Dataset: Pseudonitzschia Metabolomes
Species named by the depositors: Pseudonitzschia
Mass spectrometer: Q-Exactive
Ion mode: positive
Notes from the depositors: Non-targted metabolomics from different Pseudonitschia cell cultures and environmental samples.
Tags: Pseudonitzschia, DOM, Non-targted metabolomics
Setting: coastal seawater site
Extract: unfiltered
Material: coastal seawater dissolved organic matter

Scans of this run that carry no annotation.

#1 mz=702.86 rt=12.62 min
90.9767|424, 158.9643|538, 226.9519|1000, 294.9389|38, 362.9272|195, 430.9129|38

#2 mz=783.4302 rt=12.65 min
198.9657|15, 270.9857|97, 273.1808|43, 288.9971|22, 329.0277|152, 555.2218|491, 555.3066|18, 783.4293|1000

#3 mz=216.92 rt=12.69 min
80.9481|1000, 90.9768|292

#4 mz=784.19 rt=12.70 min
198.9653|28, 199.8616|25, 270.9884|34, 277.7514|30, 329.0269|63, 330.0315|32, 389.3817|30, 555.2224|140, 556.2285|258, 556.3017|39, 630.7469|28, 784.1898|1000

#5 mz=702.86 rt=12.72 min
90.9767|404, 158.9643|536, 226.9519|1000, 294.9382|62, 362.9268|213, 430.9165|49

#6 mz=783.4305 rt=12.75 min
198.9659|16, 270.9851|107, 273.1803|74, 288.9961|34, 329.0278|163, 555.2219|521, 783.4304|1000

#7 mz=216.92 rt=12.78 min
80.9481|1000, 90.9768|270

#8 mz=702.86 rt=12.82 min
90.9768|338, 158.9643|485, 226.9520|1000, 294.9395|52, 362.9272|182, 430.9121|59

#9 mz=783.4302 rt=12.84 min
270.9854|122, 273.1805|60, 288.9974|16, 329.0282|132, 555.2212|462, 783.4311|1000

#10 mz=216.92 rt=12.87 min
80.9481|1000, 90.9767|280

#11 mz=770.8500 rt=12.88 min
90.9768|347, 158.9643|463, 226.9519|1000, 294.9373|55, 362.9265|197, 430.9138|121

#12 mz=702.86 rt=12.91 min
90.9767|373, 158.9643|512, 226.9519|1000, 294.9386|57, 362.9270|186, 430.9144|43

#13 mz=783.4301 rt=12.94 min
198.9645|18, 270.9860|107, 273.1796|75, 288.9966|33, 329.0278|162, 555.2219|567, 783.4308|1000

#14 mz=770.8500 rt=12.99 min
90.9767|344, 158.9643|562, 226.9518|1000, 294.9387|38, 362.9268|236, 430.9122|114

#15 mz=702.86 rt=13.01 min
90.9767|381, 158.9643|512, 226.9518|1000, 294.9376|46, 362.9266|189, 430.9125|42

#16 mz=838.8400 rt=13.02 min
90.9767|278, 158.9642|477, 226.9518|1000, 294.9389|56, 362.9265|273, 430.9138|182

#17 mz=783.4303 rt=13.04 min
198.9657|19, 270.9859|106, 273.1802|53, 286.9821|21, 288.9965|24, 329.0280|164, 453.2846|19, 555.2216|524, 783.4308|1000

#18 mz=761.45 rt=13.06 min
90.9767|55, 158.9641|70, 216.9232|48, 226.9517|96, 285.2435|34, 325.2350|154, 535.4341|1000, 551.2482|78

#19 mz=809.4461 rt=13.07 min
90.9768|30, 158.9642|14, 206.0662|11, 226.9528|31, 270.9852|90, 273.1808|32, 329.0286|134, 555.2217|191, 581.2364|240, 741.4207|46, 764.1691|13, 786.7709|19, 787.1136|18, 809.4465|1000

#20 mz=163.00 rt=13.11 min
97.0077|44, 122.0194|194, 138.0343|74, 139.9859|85, 140.0299|1000, 150.0144|34

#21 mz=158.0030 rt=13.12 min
78.9972|196, 97.0076|440, 106.9919|680, 125.0025|1000

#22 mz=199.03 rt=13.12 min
78.9972|77, 97.0076|199, 106.9919|618, 125.0024|1000, 158.0029|527, 176.0133|224

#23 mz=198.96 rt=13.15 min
78.9971|72, 97.0076|210, 106.9919|586, 125.0024|1000, 158.0028|485, 176.0133|195

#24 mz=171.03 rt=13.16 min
78.9972|130, 97.0076|825, 102.0129|39, 120.0236|511, 130.0079|607, 148.0185|1000

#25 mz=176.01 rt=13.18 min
78.9972|53, 97.0077|271, 106.9920|404, 125.0025|1000, 130.0079|36, 138.0341|31, 148.0185|120, 158.0030|229, 166.0292|113, 176.0135|153

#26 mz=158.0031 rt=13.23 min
78.9972|168, 97.0076|440, 106.9919|652, 125.0024|1000

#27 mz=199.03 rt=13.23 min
78.9972|59, 97.0076|201, 106.9919|554, 125.0025|1000, 158.0029|474, 176.0134|222

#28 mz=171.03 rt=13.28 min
78.9972|128, 97.0076|817, 102.0129|41, 120.0236|500, 130.0079|611, 148.0185|1000

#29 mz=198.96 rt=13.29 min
78.9971|51, 97.0076|209, 106.9919|490, 125.0024|1000, 148.0185|30, 158.0029|455, 176.0134|217, 188.9730|37

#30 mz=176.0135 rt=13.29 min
78.9972|52, 97.0077|269, 106.9920|421, 125.0025|1000, 130.0079|30, 148.0185|84, 158.0030|223, 166.0292|64, 176.0135|143

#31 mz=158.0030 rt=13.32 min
78.9972|169, 97.0076|435, 106.9919|636, 125.0025|1000

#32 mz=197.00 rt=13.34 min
113.9638|35, 150.0143|41, 158.9826|130, 166.9713|80, 168.9667|364, 168.9872|38, 170.9826|84, 173.9819|343, 176.9933|64, 182.9870|35, 184.9819|35, 186.9775|1000, 194.9662|315

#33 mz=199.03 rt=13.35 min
78.9971|41, 97.0076|196, 106.9919|463, 125.0024|1000, 158.0029|455, 176.0133|243, 188.9729|40

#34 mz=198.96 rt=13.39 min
78.9971|41, 97.0076|197, 106.9919|433, 125.0024|1000, 158.0028|417, 176.0133|240, 188.9729|48

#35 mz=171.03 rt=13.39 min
78.9972|121, 97.0077|796, 102.0130|38, 120.0236|476, 130.0079|593, 148.0185|1000

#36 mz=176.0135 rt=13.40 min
78.9972|53, 97.0076|273, 106.9919|412, 125.0025|1000, 148.0185|68, 158.0029|231, 166.0291|44, 176.0134|139

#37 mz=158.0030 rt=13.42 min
78.9972|154, 97.0076|438, 106.9919|600, 125.0024|1000

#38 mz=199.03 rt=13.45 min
78.9972|43, 97.0076|192, 106.9919|438, 125.0024|1000, 158.0029|444, 176.0134|269, 188.9730|63

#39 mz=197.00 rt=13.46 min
158.9826|128, 166.9713|92, 168.9667|377, 168.9877|62, 170.9824|73, 173.9819|527, 176.9933|54, 179.1066|37, 182.9871|51, 184.9821|37, 186.9775|1000, 194.9662|359

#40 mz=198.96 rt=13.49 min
78.9972|43, 97.0076|199, 106.9919|417, 125.0025|1000, 158.0030|419, 176.0134|261, 188.9730|87

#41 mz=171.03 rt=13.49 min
78.9973|100, 97.0077|788, 102.0131|32, 120.0237|470, 130.0081|564, 148.0186|1000

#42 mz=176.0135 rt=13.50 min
78.9972|50, 97.0076|267, 106.9919|404, 125.0025|1000, 148.0185|55, 158.0029|234, 166.0291|31, 176.0134|143

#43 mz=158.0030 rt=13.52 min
78.9972|150, 97.0076|452, 106.9919|607, 125.0024|1000

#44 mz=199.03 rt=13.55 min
78.9972|40, 97.0077|186, 106.9920|415, 125.0026|1000, 158.0030|453, 176.0135|289, 188.9731|87

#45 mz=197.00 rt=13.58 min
135.1170|36, 158.9827|122, 166.9714|114, 168.9666|354, 168.9882|81, 170.9825|78, 173.9820|487, 176.9930|63, 179.1067|68, 182.9873|54, 184.9819|49, 186.9775|1000, 194.9662|380

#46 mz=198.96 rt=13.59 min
78.9972|41, 97.0077|201, 106.9920|403, 125.0026|1000, 158.0031|416, 176.0135|272, 188.9731|113, 196.9617|34

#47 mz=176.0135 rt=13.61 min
78.9972|52, 97.0076|269, 106.9919|405, 125.0025|1000, 148.0185|47, 158.0029|230, 176.0134|145

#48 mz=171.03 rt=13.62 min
78.9973|94, 97.0077|764, 102.0130|31, 120.0237|447, 130.0080|552, 148.0186|1000

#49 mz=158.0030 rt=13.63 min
78.9972|135, 97.0076|433, 106.9919|577, 125.0024|1000

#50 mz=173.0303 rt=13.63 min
99.0033|114, 122.0193|656, 132.0036|216, 149.9406|52, 150.0142|1000

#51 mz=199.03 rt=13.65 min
78.9972|38, 97.0077|190, 106.9920|400, 125.0026|1000, 158.0031|449, 176.0135|294, 188.9731|105, 196.9618|36

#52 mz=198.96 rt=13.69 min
78.9972|36, 97.0077|193, 106.9920|397, 125.0025|1000, 158.0030|404, 176.0135|268, 188.9731|130, 196.9616|41

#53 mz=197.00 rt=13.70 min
107.0858|37, 135.1171|37, 158.9825|118, 166.9712|98, 168.9665|367, 168.9879|76, 170.9825|74, 173.9819|604, 176.9929|52, 179.1068|79, 182.9872|75, 184.9819|39, 186.9775|1000, 194.9662|398

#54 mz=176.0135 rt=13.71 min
78.9971|48, 97.0076|255, 106.9919|403, 125.0024|1000, 148.0184|45, 158.0029|224, 176.0133|139

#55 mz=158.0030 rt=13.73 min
78.9972|144, 97.0076|433, 106.9919|572, 125.0024|1000

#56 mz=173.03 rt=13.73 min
99.0033|113, 122.0193|646, 132.0036|207, 149.9406|49, 150.0142|1000

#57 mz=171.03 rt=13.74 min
78.9973|88, 97.0077|772, 102.0130|31, 120.0237|438, 130.0080|586, 148.0186|1000

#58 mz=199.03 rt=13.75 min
78.9972|34, 97.0077|183, 106.9920|394, 125.0026|1000, 158.0031|444, 176.0136|295, 188.9732|112, 196.9617|35

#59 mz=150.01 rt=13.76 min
97.0077|75, 99.0033|313, 122.0192|1000, 132.0036|217

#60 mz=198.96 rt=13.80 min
78.9973|38, 97.0077|196, 106.9920|399, 125.0026|1000, 158.0031|418, 176.0136|276, 188.9732|146, 196.9619|48
